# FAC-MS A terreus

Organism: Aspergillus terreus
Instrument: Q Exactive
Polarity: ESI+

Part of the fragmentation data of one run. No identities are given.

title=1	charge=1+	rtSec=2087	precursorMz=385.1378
|| mass || rel. int. ||
|| 105.0340 || 441 ||
|| 106.0374 || 321 ||
|| 107.0382 || 37 ||
|| 107.0408 || 50 ||
|| 134.0603 || 152 ||
|| 135.0636 || 139 ||
|| 249.0662 || 999 ||
|| 250.0697 || 543 ||
|| 251.0725 || 312 ||
|| 252.0752 || 36 ||
|| 261.0662 || 157 ||
|| 262.0695 || 52 ||
|| 278.0927 || 232 ||
|| 279.0964 || 75 ||
|| 323.1180 || 222 ||
|| 324.1214 || 108 ||
|| 366.1239 || 789 ||
|| 367.1272 || 461 ||

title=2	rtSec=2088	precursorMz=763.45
|| mass || rel. int. ||
|| 77.0393 || 15 ||
|| 95.0497 || 18 ||
|| 105.0339 || 783 ||
|| 106.0373 || 42 ||
|| 106.0657 || 12 ||
|| 134.0602 || 176 ||
|| 233.0714 || 19 ||
|| 249.0660 || 647 ||
|| 250.0694 || 83 ||
|| 338.1283 || 52 ||
|| 339.1129 || 10 ||
|| 339.1325 || 14 ||
|| 364.1077 || 81 ||
|| 365.1107 || 20 ||
|| 382.1184 || 999 ||
|| 383.1218 || 214 ||

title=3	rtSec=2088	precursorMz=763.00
|| mass || rel. int. ||
|| 77.0393 || 14 ||
|| 95.0497 || 14 ||
|| 105.0340 || 703 ||
|| 106.0656 || 12 ||
|| 134.0602 || 150 ||
|| 233.0711 || 15 ||
|| 249.0660 || 616 ||
|| 250.0695 || 18 ||
|| 338.1285 || 59 ||
|| 364.1078 || 82 ||
|| 382.1185 || 999 ||
|| 383.1218 || 55 ||

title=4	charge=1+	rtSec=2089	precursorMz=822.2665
|| mass || rel. int. ||
|| 95.0498 || 18 ||
|| 105.0340 || 646 ||
|| 106.0374 || 22 ||
|| 134.0603 || 141 ||
|| 233.0718 || 17 ||
|| 249.0661 || 572 ||
|| 250.0697 || 39 ||
|| 338.1286 || 54 ||
|| 364.1080 || 73 ||
|| 382.1188 || 999 ||
|| 383.1221 || 97 ||
|| 464.1200 || 11 ||

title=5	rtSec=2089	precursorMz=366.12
|| mass || rel. int. ||
|| 91.0549 || 18 ||
|| 249.0661 || 999 ||
|| 250.0696 || 80 ||
|| 323.1179 || 120 ||
|| 324.1208 || 14 ||
|| 366.1237 || 546 ||

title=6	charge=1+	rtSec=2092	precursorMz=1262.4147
|| mass || rel. int. ||
|| 95.0497 || 25 ||
|| 105.0340 || 281 ||
|| 134.0602 || 70 ||
|| 249.0660 || 306 ||
|| 250.0694 || 21 ||
|| 338.1284 || 32 ||
|| 364.1077 || 47 ||
|| 382.1171 || 999 ||
|| 383.1223 || 128 ||
|| 763.2302 || 145 ||
|| 764.2335 || 77 ||
|| 765.2412 || 38 ||
|| 822.2663 || 72 ||
|| 823.2693 || 39 ||
|| 1144.3425 || 47 ||
|| 1145.3461 || 37 ||
|| 1146.3514 || 22 ||
|| 1203.3779 || 16 ||

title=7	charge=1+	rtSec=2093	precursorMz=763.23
|| mass || rel. int. ||
|| 95.0498 || 20 ||
|| 105.0340 || 693 ||
|| 106.0375 || 17 ||
|| 134.0603 || 154 ||
|| 233.0710 || 21 ||
|| 249.0662 || 621 ||
|| 250.0699 || 36 ||
|| 338.1285 || 58 ||
|| 364.1082 || 77 ||
|| 382.1188 || 999 ||
|| 383.1221 || 81 ||

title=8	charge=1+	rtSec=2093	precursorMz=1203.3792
|| mass || rel. int. ||
|| 95.0497 || 25 ||
|| 105.0339 || 330 ||
|| 106.0373 || 12 ||
|| 106.0656 || 11 ||
|| 134.0602 || 83 ||
|| 249.0659 || 346 ||
|| 250.0694 || 25 ||
|| 338.1281 || 39 ||
|| 364.1077 || 52 ||
|| 382.1170 || 999 ||
|| 383.1223 || 127 ||

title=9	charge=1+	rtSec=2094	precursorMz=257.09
|| mass || rel. int. ||
|| 106.0292 || 192 ||
|| 163.0756 || 19 ||
|| 225.0661 || 999 ||
|| 226.0703 || 129 ||
|| 257.0923 || 354 ||

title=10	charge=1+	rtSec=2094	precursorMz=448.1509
|| mass || rel. int. ||
|| 134.0603 || 13 ||
|| 149.0236 || 63 ||
|| 150.0553 || 14 ||
|| 152.0708 || 157 ||
|| 207.0655 || 26 ||
|| 224.0817 || 32 ||
|| 225.0660 || 49 ||
|| 323.0666 || 16 ||
|| 372.0984 || 21 ||
|| 386.1134 || 18 ||
|| 389.1128 || 28 ||
|| 400.0941 || 11 ||
|| 416.1249 || 999 ||
|| 417.1278 || 138 ||
|| 418.1039 || 71 ||
|| 432.1193 || 19 ||
|| 448.1513 || 867 ||

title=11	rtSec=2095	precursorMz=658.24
|| mass || rel. int. ||
|| 105.0339 || 799 ||
|| 106.0373 || 28 ||
|| 134.0602 || 226 ||
|| 157.0497 || 67 ||
|| 249.0660 || 742 ||
|| 250.0694 || 47 ||
|| 338.1295 || 60 ||
|| 364.1080 || 97 ||
|| 382.1186 || 999 ||
|| 383.1219 || 138 ||

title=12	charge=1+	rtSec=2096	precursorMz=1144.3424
|| mass || rel. int. ||
|| 105.0340 || 291 ||
|| 134.0603 || 66 ||
|| 249.0661 || 292 ||
|| 338.1286 || 34 ||
|| 364.1077 || 48 ||
|| 382.1179 || 999 ||
|| 383.1221 || 124 ||
|| 384.1349 || 87 ||
|| 441.1555 || 39 ||
|| 458.1822 || 30 ||
|| 763.2305 || 179 ||
|| 764.2339 || 101 ||
|| 765.2435 || 84 ||
|| 766.2484 || 41 ||
|| 822.2665 || 125 ||
|| 823.2697 || 70 ||
|| 824.2778 || 45 ||
|| 1144.3435 || 27 ||

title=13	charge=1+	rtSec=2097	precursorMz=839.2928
|| mass || rel. int. ||
|| 105.0340 || 323 ||
|| 134.0602 || 62 ||
|| 173.0963 || 112 ||
|| 191.1068 || 156 ||
|| 203.0340 || 60 ||
|| 249.0660 || 313 ||
|| 250.0695 || 45 ||
|| 293.0808 || 48 ||
|| 329.1172 || 75 ||
|| 345.1118 || 45 ||
|| 347.1278 || 73 ||
|| 353.1378 || 46 ||
|| 363.1223 || 156 ||
|| 365.1380 || 51 ||
|| 382.1187 || 999 ||
|| 383.1219 || 105 ||
|| 391.1178 || 73 ||
|| 441.1548 || 54 ||

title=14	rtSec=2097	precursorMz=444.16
|| mass || rel. int. ||
|| 173.0964 || 755 ||
|| 174.0997 || 685 ||
|| 175.1031 || 291 ||
|| 191.1069 || 999 ||
|| 192.1103 || 905 ||
|| 193.1132 || 493 ||
|| 203.0342 || 403 ||
|| 204.0375 || 456 ||
|| 205.0394 || 271 ||
|| 277.0760 || 226 ||
|| 283.0871 || 220 ||
|| 295.0872 || 285 ||
|| 311.0817 || 410 ||
|| 331.1234 || 212 ||
|| 337.1338 || 688 ||
|| 349.1335 || 210 ||
|| 355.1446 || 276 ||
|| 365.1289 || 275 ||

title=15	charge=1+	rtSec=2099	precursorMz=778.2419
|| mass || rel. int. ||
|| 105.0340 || 163 ||
|| 134.0604 || 33 ||
|| 146.0239 || 20 ||
|| 225.0660 || 26 ||
|| 233.0709 || 19 ||
|| 249.0661 || 808 ||
|| 250.0693 || 52 ||
|| 264.0772 || 58 ||
|| 352.1077 || 46 ||
|| 380.1031 || 999 ||
|| 381.1066 || 88 ||
|| 382.1188 || 186 ||
|| 383.1219 || 21 ||

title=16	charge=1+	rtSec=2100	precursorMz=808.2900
|| mass || rel. int. ||
|| 105.0340 || 232 ||
|| 134.0602 || 41 ||
|| 249.0660 || 211 ||
|| 250.0694 || 11 ||
|| 338.1283 || 29 ||
|| 364.1077 || 28 ||
|| 382.1183 || 999 ||
|| 383.1220 || 89 ||

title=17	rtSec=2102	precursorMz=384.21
|| mass || rel. int. ||
|| 105.0340 || 107 ||
|| 106.0374 || 56 ||
|| 107.0496 || 28 ||
|| 134.0603 || 34 ||
|| 135.0636 || 28 ||
|| 147.0555 || 18 ||
|| 233.0712 || 19 ||
|| 249.0661 || 965 ||
|| 250.0696 || 186 ||
|| 251.0726 || 26 ||
|| 261.0661 || 166 ||
|| 262.0697 || 19 ||
|| 278.0928 || 232 ||
|| 279.0962 || 29 ||
|| 323.1178 || 245 ||
|| 324.1211 || 42 ||
|| 366.1236 || 999 ||
|| 367.1269 || 187 ||

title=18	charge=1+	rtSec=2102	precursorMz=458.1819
|| mass || rel. int. ||
|| 161.0962 || 118 ||
|| 173.0963 || 690 ||
|| 179.1068 || 146 ||
|| 191.1068 || 999 ||
|| 203.0340 || 411 ||
|| 275.0704 || 141 ||
|| 281.0809 || 126 ||
|| 293.0809 || 234 ||
|| 309.0758 || 254 ||
|| 317.1172 || 150 ||
|| 319.1328 || 167 ||
|| 329.1169 || 298 ||
|| 335.1273 || 276 ||
|| 345.1118 || 205 ||
|| 347.1275 || 289 ||
|| 353.1379 || 238 ||
|| 363.1223 || 489 ||
|| 391.1177 || 152 ||

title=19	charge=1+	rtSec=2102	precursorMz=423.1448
|| mass || rel. int. ||
|| 105.0340 || 437 ||
|| 121.0287 || 68 ||
|| 131.0494 || 56 ||
|| 134.0603 || 124 ||
|| 173.0964 || 999 ||
|| 174.0997 || 72 ||
|| 203.0342 || 172 ||
|| 249.0662 || 377 ||
|| 259.0759 || 61 ||
|| 287.0707 || 90 ||
|| 289.1227 || 58 ||
|| 301.1227 || 69 ||
|| 317.1174 || 582 ||
|| 318.1214 || 90 ||
|| 329.1171 || 302 ||
|| 335.1272 || 77 ||
|| 345.1120 || 184 ||
|| 382.1190 || 208 ||

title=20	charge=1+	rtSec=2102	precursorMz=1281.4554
|| mass || rel. int. ||
|| 105.0341 || 181 ||
|| 173.0965 || 100 ||
|| 191.1070 || 140 ||
|| 249.0663 || 325 ||
|| 250.0697 || 67 ||
|| 278.0929 || 210 ||
|| 323.1182 || 103 ||
|| 329.1171 || 66 ||
|| 347.1278 || 79 ||
|| 363.1226 || 148 ||
|| 366.1231 || 999 ||
|| 367.1268 || 120 ||
|| 382.1190 || 719 ||
|| 383.1216 || 447 ||
|| 384.1348 || 574 ||
|| 385.1383 || 72 ||
|| 423.1451 || 72 ||
|| 441.1558 || 179 ||

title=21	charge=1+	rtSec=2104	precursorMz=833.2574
|| mass || rel. int. ||
|| 105.0340 || 19 ||
|| 196.0607 || 508 ||
|| 197.0643 || 14 ||
|| 214.0712 || 208 ||
|| 225.0660 || 999 ||
|| 226.0695 || 42 ||
|| 228.0869 || 102 ||
|| 249.0664 || 17 ||
|| 382.1192 || 32 ||
|| 449.1548 || 10 ||

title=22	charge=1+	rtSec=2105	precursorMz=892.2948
|| mass || rel. int. ||
|| 196.0606 || 494 ||
|| 197.0643 || 18 ||
|| 214.0712 || 180 ||
|| 225.0660 || 999 ||
|| 226.0694 || 46 ||
|| 228.0868 || 122 ||
|| 382.1195 || 12 ||

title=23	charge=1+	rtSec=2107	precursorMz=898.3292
|| mass || rel. int. ||
|| 173.0964 || 590 ||
|| 179.1069 || 218 ||
|| 191.1069 || 968 ||
|| 203.0341 || 351 ||
|| 275.0705 || 225 ||
|| 293.0811 || 312 ||
|| 309.0759 || 228 ||
|| 319.1329 || 218 ||
|| 329.1172 || 407 ||
|| 347.1277 || 576 ||
|| 353.1382 || 338 ||
|| 363.1225 || 999 ||
|| 365.1386 || 329 ||
|| 369.0964 || 197 ||
|| 381.1335 || 206 ||
|| 391.1180 || 339 ||
|| 423.1448 || 259 ||
|| 441.1554 || 590 ||

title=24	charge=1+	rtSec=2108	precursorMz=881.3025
|| mass || rel. int. ||
|| 161.0963 || 160 ||
|| 173.0964 || 934 ||
|| 179.1069 || 190 ||
|| 191.1069 || 999 ||
|| 203.0342 || 545 ||
|| 275.0706 || 225 ||
|| 281.0809 || 134 ||
|| 293.0810 || 320 ||
|| 309.0761 || 305 ||
|| 317.1174 || 255 ||
|| 319.1333 || 199 ||
|| 329.1172 || 525 ||
|| 335.1278 || 360 ||
|| 345.1122 || 352 ||
|| 347.1278 || 329 ||
|| 353.1385 || 305 ||
|| 363.1226 || 563 ||
|| 391.1179 || 206 ||

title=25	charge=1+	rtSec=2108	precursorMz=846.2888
|| mass || rel. int. ||
|| 105.0341 || 14 ||
|| 120.0450 || 11 ||
|| 150.0552 || 297 ||
|| 182.0815 || 112 ||
|| 225.0661 || 999 ||
|| 226.0697 || 49 ||
|| 366.1225 || 11 ||
|| 382.1183 || 15 ||
|| 463.1373 || 22 ||

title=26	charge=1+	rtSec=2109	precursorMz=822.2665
|| mass || rel. int. ||
|| 95.0498 || 17 ||
|| 105.0340 || 604 ||
|| 106.0373 || 18 ||
|| 134.0603 || 146 ||
|| 233.0711 || 15 ||
|| 249.0661 || 542 ||
|| 250.0697 || 25 ||
|| 338.1285 || 54 ||
|| 364.1081 || 82 ||
|| 382.1187 || 999 ||
|| 383.1222 || 97 ||

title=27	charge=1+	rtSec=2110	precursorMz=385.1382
|| mass || rel. int. ||
|| 91.0549 || 17 ||
|| 105.0340 || 31 ||
|| 106.0374 || 18 ||
|| 107.0497 || 25 ||
|| 136.0759 || 20 ||
|| 147.0555 || 26 ||
|| 249.0661 || 999 ||
|| 250.0697 || 293 ||
|| 251.0726 || 32 ||
|| 261.0662 || 170 ||
|| 262.0697 || 53 ||
|| 278.0927 || 232 ||
|| 279.0963 || 75 ||
|| 323.1179 || 246 ||
|| 324.1215 || 122 ||
|| 366.1235 || 848 ||
|| 367.1270 || 477 ||
|| 368.1303 || 36 ||

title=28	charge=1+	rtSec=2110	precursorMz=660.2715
|| mass || rel. int. ||
|| 95.0497 || 24 ||
|| 105.0340 || 862 ||
|| 106.0374 || 50 ||
|| 134.0602 || 248 ||
|| 149.0235 || 111 ||
|| 233.0714 || 26 ||
|| 249.0661 || 827 ||
|| 250.0695 || 113 ||
|| 278.0926 || 25 ||
|| 323.1178 || 26 ||
|| 338.1285 || 57 ||
|| 364.1076 || 73 ||
|| 365.1104 || 20 ||
|| 366.1238 || 125 ||
|| 367.1272 || 26 ||
|| 382.1186 || 999 ||
|| 383.1220 || 226 ||
|| 384.1319 || 27 ||

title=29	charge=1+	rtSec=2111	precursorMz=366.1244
|| mass || rel. int. ||
|| 91.0549 || 19 ||
|| 249.0661 || 999 ||
|| 250.0697 || 66 ||
|| 323.1178 || 107 ||
|| 324.1211 || 11 ||
|| 366.1237 || 556 ||

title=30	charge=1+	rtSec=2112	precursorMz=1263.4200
|| mass || rel. int. ||
|| 95.0497 || 31 ||
|| 105.0340 || 372 ||
|| 106.0373 || 35 ||
|| 106.0656 || 12 ||
|| 134.0603 || 74 ||
|| 166.0504 || 15 ||
|| 198.0761 || 16 ||
|| 225.0662 || 45 ||
|| 249.0661 || 353 ||
|| 250.0695 || 62 ||
|| 278.0925 || 17 ||
|| 323.1175 || 12 ||
|| 338.1288 || 35 ||
|| 364.1077 || 51 ||
|| 366.1234 || 78 ||
|| 382.1184 || 999 ||
|| 383.1217 || 272 ||
|| 384.1346 || 32 ||

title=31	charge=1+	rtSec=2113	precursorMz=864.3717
|| mass || rel. int. ||
|| 105.0340 || 209 ||
|| 160.0759 || 96 ||
|| 173.0965 || 42 ||
|| 191.0818 || 65 ||
|| 225.0663 || 68 ||
|| 226.0711 || 58 ||
|| 249.0662 || 290 ||
|| 250.0695 || 42 ||
|| 261.0662 || 47 ||
|| 264.0772 || 45 ||
|| 278.0928 || 242 ||
|| 279.1131 || 87 ||
|| 323.1180 || 120 ||
|| 366.1236 || 999 ||
|| 367.1274 || 99 ||
|| 382.1188 || 142 ||
|| 383.1224 || 113 ||
|| 384.1349 || 228 ||

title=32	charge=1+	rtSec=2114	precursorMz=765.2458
|| mass || rel. int. ||
|| 105.0340 || 236 ||
|| 106.0374 || 50 ||
|| 134.0603 || 56 ||
|| 249.0661 || 399 ||
|| 250.0696 || 94 ||
|| 261.0662 || 65 ||
|| 278.0927 || 224 ||
|| 279.0960 || 15 ||
|| 323.1178 || 145 ||
|| 338.1281 || 14 ||
|| 364.1077 || 13 ||
|| 365.1126 || 15 ||
|| 366.1235 || 999 ||
|| 367.1269 || 93 ||
|| 382.1188 || 208 ||
|| 383.1221 || 167 ||
|| 384.1351 || 170 ||
|| 385.1381 || 13 ||

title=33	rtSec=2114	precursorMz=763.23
|| mass || rel. int. ||
|| 77.0394 || 10 ||
|| 95.0498 || 20 ||
|| 105.0340 || 719 ||
|| 106.0374 || 21 ||
|| 106.0656 || 10 ||
|| 134.0603 || 181 ||
|| 233.0712 || 17 ||
|| 249.0661 || 666 ||
|| 250.0694 || 39 ||
|| 338.1283 || 59 ||
|| 364.1079 || 79 ||
|| 365.1115 || 10 ||
|| 382.1186 || 999 ||
|| 383.1221 || 113 ||
|| 464.1207 || 10 ||

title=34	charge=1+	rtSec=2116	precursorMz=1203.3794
|| mass || rel. int. ||
|| 95.0497 || 23 ||
|| 105.0340 || 285 ||
|| 134.0603 || 67 ||
|| 249.0661 || 302 ||
|| 250.0696 || 21 ||
|| 338.1285 || 35 ||
|| 364.1077 || 49 ||
|| 382.1173 || 999 ||
|| 383.1224 || 126 ||
|| 384.1348 || 76 ||
|| 458.1819 || 21 ||
|| 763.2302 || 85 ||
|| 764.2338 || 41 ||
|| 765.2446 || 59 ||
|| 766.2485 || 28 ||
|| 767.2587 || 21 ||
|| 822.2665 || 36 ||
|| 833.2579 || 22 ||

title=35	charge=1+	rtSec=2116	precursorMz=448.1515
|| mass || rel. int. ||
|| 107.9208 || 14 ||
|| 134.0603 || 27 ||
|| 149.0234 || 26 ||
|| 152.0708 || 292 ||
|| 224.0821 || 40 ||
|| 323.0658 || 16 ||
|| 372.0987 || 20 ||
|| 374.1131 || 10 ||
|| 386.1141 || 23 ||
|| 389.1134 || 25 ||
|| 402.1088 || 15 ||
|| 404.1245 || 12 ||
|| 416.1251 || 999 ||
|| 417.1283 || 162 ||
|| 418.1044 || 62 ||
|| 419.1073 || 10 ||
|| 432.1204 || 20 ||
|| 448.1514 || 785 ||

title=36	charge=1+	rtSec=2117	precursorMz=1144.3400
|| mass || rel. int. ||
|| 95.0498 || 25 ||
|| 105.0340 || 344 ||
|| 106.0656 || 10 ||
|| 134.0603 || 85 ||
|| 233.0715 || 10 ||
|| 249.0662 || 360 ||
|| 250.0698 || 18 ||
|| 338.1286 || 37 ||
|| 364.1078 || 53 ||
|| 382.1178 || 999 ||
|| 383.1223 || 100 ||

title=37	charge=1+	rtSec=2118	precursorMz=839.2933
|| mass || rel. int. ||
|| 105.0340 || 288 ||
|| 173.0963 || 206 ||
|| 191.1069 || 295 ||
|| 203.0341 || 107 ||
|| 249.0661 || 307 ||
|| 293.0809 || 93 ||
|| 309.0758 || 56 ||
|| 329.1169 || 120 ||
|| 345.1120 || 69 ||
|| 347.1277 || 137 ||
|| 353.1382 || 83 ||
|| 363.1227 || 242 ||
|| 365.1382 || 70 ||
|| 369.0970 || 55 ||
|| 382.1187 || 999 ||
|| 383.1221 || 122 ||
|| 391.1180 || 106 ||
|| 441.1557 || 95 ||

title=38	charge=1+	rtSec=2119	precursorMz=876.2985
|| mass || rel. int. ||
|| 180.0658 || 999 ||
|| 181.0692 || 32 ||
|| 212.0920 || 140 ||
|| 225.0661 || 998 ||
|| 226.0697 || 48 ||
|| 382.1184 || 11 ||

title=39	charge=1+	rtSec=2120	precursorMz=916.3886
|| mass || rel. int. ||
|| 180.0657 || 990 ||
|| 181.0692 || 33 ||
|| 196.0607 || 22 ||
|| 210.0764 || 175 ||
|| 212.0920 || 131 ||
|| 225.0661 || 999 ||
|| 226.0698 || 40 ||
|| 242.1025 || 17 ||
|| 382.1193 || 15 ||

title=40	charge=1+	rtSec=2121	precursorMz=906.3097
|| mass || rel. int. ||
|| 210.0762 || 999 ||
|| 211.0797 || 40 ||
|| 225.0660 || 358 ||
|| 226.0696 || 25 ||
|| 242.1024 || 101 ||
|| 249.0663 || 10 ||
|| 382.1184 || 17 ||

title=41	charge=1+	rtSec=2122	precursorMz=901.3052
|| mass || rel. int. ||
|| 180.0656 || 663 ||
|| 181.0690 || 21 ||
|| 210.0762 || 999 ||
|| 211.0798 || 36 ||
|| 212.0918 || 96 ||
|| 225.0660 || 835 ||
|| 226.0695 || 35 ||
|| 242.1024 || 79 ||

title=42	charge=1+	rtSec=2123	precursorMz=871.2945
|| mass || rel. int. ||
|| 180.0657 || 999 ||
|| 181.0691 || 36 ||
|| 191.1067 || 33 ||
|| 210.0763 || 53 ||
|| 212.0919 || 167 ||
|| 225.0660 || 874 ||
|| 226.0695 || 56 ||

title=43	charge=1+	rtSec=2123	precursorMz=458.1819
|| mass || rel. int. ||
|| 161.0963 || 131 ||
|| 173.0962 || 841 ||
|| 179.1068 || 160 ||
|| 191.1068 || 999 ||
|| 203.0340 || 426 ||
|| 275.0705 || 146 ||
|| 281.0810 || 137 ||
|| 293.0809 || 270 ||
|| 309.0757 || 253 ||
|| 317.1172 || 202 ||
|| 319.1325 || 148 ||
|| 329.1168 || 398 ||
|| 335.1273 || 296 ||
|| 345.1121 || 292 ||
|| 347.1274 || 347 ||
|| 353.1383 || 259 ||
|| 363.1224 || 485 ||
|| 391.1182 || 168 ||

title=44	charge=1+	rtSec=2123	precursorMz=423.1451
|| mass || rel. int. ||
|| 105.0340 || 999 ||
|| 134.0603 || 304 ||
|| 134.0967 || 48 ||
|| 173.0964 || 579 ||
|| 203.0342 || 89 ||
|| 225.0662 || 51 ||
|| 249.0662 || 878 ||
|| 250.0696 || 65 ||
|| 287.0706 || 50 ||
|| 301.1229 || 48 ||
|| 317.1175 || 345 ||
|| 318.1215 || 56 ||
|| 329.1172 || 184 ||
|| 335.1277 || 53 ||
|| 345.1123 || 103 ||
|| 364.1082 || 119 ||
|| 382.1190 || 550 ||
|| 383.1224 || 83 ||

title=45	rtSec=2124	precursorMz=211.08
|| mass || rel. int. ||
|| 95.0497 || 45 ||
|| 122.0603 || 11 ||
|| 139.0629 || 20 ||
|| 149.0598 || 19 ||
|| 150.0552 || 19 ||
|| 166.0500 || 16 ||
|| 167.0580 || 50 ||
|| 168.0610 || 11 ||
|| 175.1484 || 12 ||
|| 177.0423 || 11 ||
|| 180.0656 || 999 ||
|| 195.0529 || 64 ||
|| 196.0562 || 18 ||
|| 211.0797 || 118 ||

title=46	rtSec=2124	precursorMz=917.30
|| mass || rel. int. ||
|| 180.0657 || 999 ||
|| 181.0690 || 97 ||
|| 184.0735 || 16 ||
|| 196.0607 || 54 ||
|| 210.0763 || 358 ||
|| 211.0797 || 17 ||
|| 212.0919 || 174 ||
|| 213.0955 || 19 ||
|| 214.0710 || 16 ||
|| 225.0660 || 979 ||
|| 226.0696 || 117 ||
|| 228.0866 || 14 ||
|| 242.1023 || 28 ||

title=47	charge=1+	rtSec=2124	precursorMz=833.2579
|| mass || rel. int. ||
|| 105.0340 || 22 ||
|| 180.0657 || 31 ||
|| 196.0606 || 532 ||
|| 197.0645 || 14 ||
|| 210.0763 || 21 ||
|| 214.0711 || 163 ||
|| 225.0660 || 999 ||
|| 226.0695 || 48 ||
|| 228.0867 || 111 ||
|| 249.0661 || 16 ||
|| 382.1187 || 35 ||

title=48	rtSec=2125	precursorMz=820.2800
|| mass || rel. int. ||
|| 105.0340 || 19 ||
|| 180.0657 || 999 ||
|| 181.0691 || 282 ||
|| 182.0708 || 56 ||
|| 210.0763 || 41 ||
|| 212.0920 || 177 ||
|| 213.0955 || 55 ||
|| 214.0964 || 16 ||
|| 225.0661 || 705 ||
|| 226.0696 || 301 ||
|| 227.0728 || 67 ||
|| 249.0662 || 26 ||
|| 278.0923 || 11 ||
|| 366.1238 || 40 ||
|| 367.1279 || 12 ||
|| 382.1183 || 28 ||

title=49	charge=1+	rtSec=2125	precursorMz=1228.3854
|| mass || rel. int. ||
|| 210.0761 || 999 ||
|| 211.0794 || 50 ||
|| 225.0659 || 310 ||
|| 226.0693 || 20 ||
|| 242.1023 || 140 ||
|| 382.1187 || 13 ||

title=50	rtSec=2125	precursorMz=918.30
|| mass || rel. int. ||
|| 104.1074 || 26 ||
|| 180.0656 || 927 ||
|| 181.0690 || 248 ||
|| 182.0710 || 18 ||
|| 184.0735 || 39 ||
|| 196.0606 || 112 ||
|| 197.0642 || 12 ||
|| 210.0762 || 711 ||
|| 211.0797 || 100 ||
|| 212.0919 || 169 ||
|| 213.0954 || 52 ||
|| 214.0711 || 30 ||
|| 225.0660 || 999 ||
|| 226.0695 || 335 ||
|| 227.0724 || 24 ||
|| 228.0869 || 21 ||
|| 242.1026 || 58 ||
|| 243.1058 || 12 ||

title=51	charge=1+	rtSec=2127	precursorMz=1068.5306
|| mass || rel. int. ||
|| 210.0764 || 999 ||
|| 211.0798 || 39 ||
|| 225.0662 || 330 ||
|| 226.0697 || 18 ||
|| 242.1026 || 100 ||

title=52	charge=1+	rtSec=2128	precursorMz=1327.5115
|| mass || rel. int. ||
|| 210.0763 || 999 ||
|| 211.0797 || 45 ||
|| 225.0661 || 315 ||
|| 226.0697 || 18 ||
|| 242.1026 || 146 ||

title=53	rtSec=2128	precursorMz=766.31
|| mass || rel. int. ||
|| 105.0340 || 155 ||
|| 106.0374 || 38 ||
|| 134.0603 || 35 ||
|| 200.1072 || 35 ||
|| 210.0763 || 999 ||
|| 211.0798 || 55 ||
|| 225.0661 || 348 ||
|| 242.1026 || 99 ||
|| 249.0661 || 186 ||
|| 250.0696 || 92 ||
|| 261.0662 || 25 ||
|| 278.0927 || 88 ||
|| 323.1177 || 54 ||
|| 366.1237 || 339 ||
|| 367.1271 || 146 ||
|| 382.1188 || 104 ||
|| 383.1223 || 118 ||
|| 384.1259 || 78 ||

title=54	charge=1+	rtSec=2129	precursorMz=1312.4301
|| mass || rel. int. ||
|| 210.0762 || 999 ||
|| 211.0795 || 47 ||
|| 225.0660 || 313 ||
|| 226.0695 || 18 ||
|| 242.1025 || 138 ||

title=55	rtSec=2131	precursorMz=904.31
|| mass || rel. int. ||
|| 180.0658 || 670 ||
|| 181.0692 || 280 ||
|| 182.0710 || 63 ||
|| 210.0764 || 999 ||
|| 211.0799 || 411 ||
|| 212.0816 || 122 ||
|| 212.0921 || 143 ||
|| 213.0847 || 11 ||
|| 213.0953 || 65 ||
|| 214.0971 || 20 ||
|| 225.0662 || 639 ||
|| 226.0697 || 371 ||
|| 227.0727 || 86 ||
|| 242.1026 || 132 ||
|| 243.1063 || 46 ||
|| 244.1074 || 17 ||

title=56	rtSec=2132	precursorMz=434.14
|| mass || rel. int. ||
|| 78.0346 || 80 ||
|| 92.0501 || 10 ||
|| 96.0450 || 79 ||
|| 105.0341 || 13 ||
|| 106.0293 || 999 ||
|| 107.0326 || 33 ||
|| 120.0448 || 415 ||
|| 121.0481 || 12 ||
|| 210.0763 || 29 ||
|| 225.0661 || 35 ||
|| 402.1089 || 20 ||
|| 416.1250 || 138 ||
|| 417.1285 || 19 ||
|| 434.1359 || 68 ||

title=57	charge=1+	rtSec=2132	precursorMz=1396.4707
|| mass || rel. int. ||
|| 195.0531 || 11 ||
|| 210.0764 || 999 ||
|| 211.0798 || 49 ||
|| 225.0662 || 314 ||
|| 226.0697 || 21 ||
|| 242.1027 || 156 ||

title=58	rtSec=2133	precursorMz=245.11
|| mass || rel. int. ||
|| 197.0578 || 12 ||
|| 210.0764 || 163 ||
|| 211.0799 || 150 ||
|| 212.0814 || 999 ||
|| 213.0841 || 239 ||

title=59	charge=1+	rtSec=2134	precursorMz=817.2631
|| mass || rel. int. ||
|| 180.0656 || 999 ||
|| 181.0690 || 39 ||
|| 210.0765 || 12 ||
|| 212.0919 || 252 ||
|| 213.0955 || 13 ||
|| 225.0660 || 599 ||
|| 226.0697 || 33 ||
|| 382.1188 || 12 ||

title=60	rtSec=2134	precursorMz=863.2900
|| mass || rel. int. ||
|| 86.0971 || 19 ||
|| 105.0340 || 109 ||
|| 120.0448 || 19 ||
|| 132.0810 || 17 ||
|| 134.0603 || 21 ||
|| 157.1338 || 19 ||
|| 160.0759 || 52 ||
|| 191.0817 || 43 ||
|| 210.0763 || 999 ||
|| 211.0798 || 137 ||
|| 225.0661 || 311 ||
|| 226.0697 || 57 ||
|| 242.1026 || 95 ||
|| 249.0662 || 79 ||
|| 262.1189 || 16 ||
|| 279.1131 || 48 ||
|| 382.1189 || 150 ||
|| 383.1222 || 44 ||
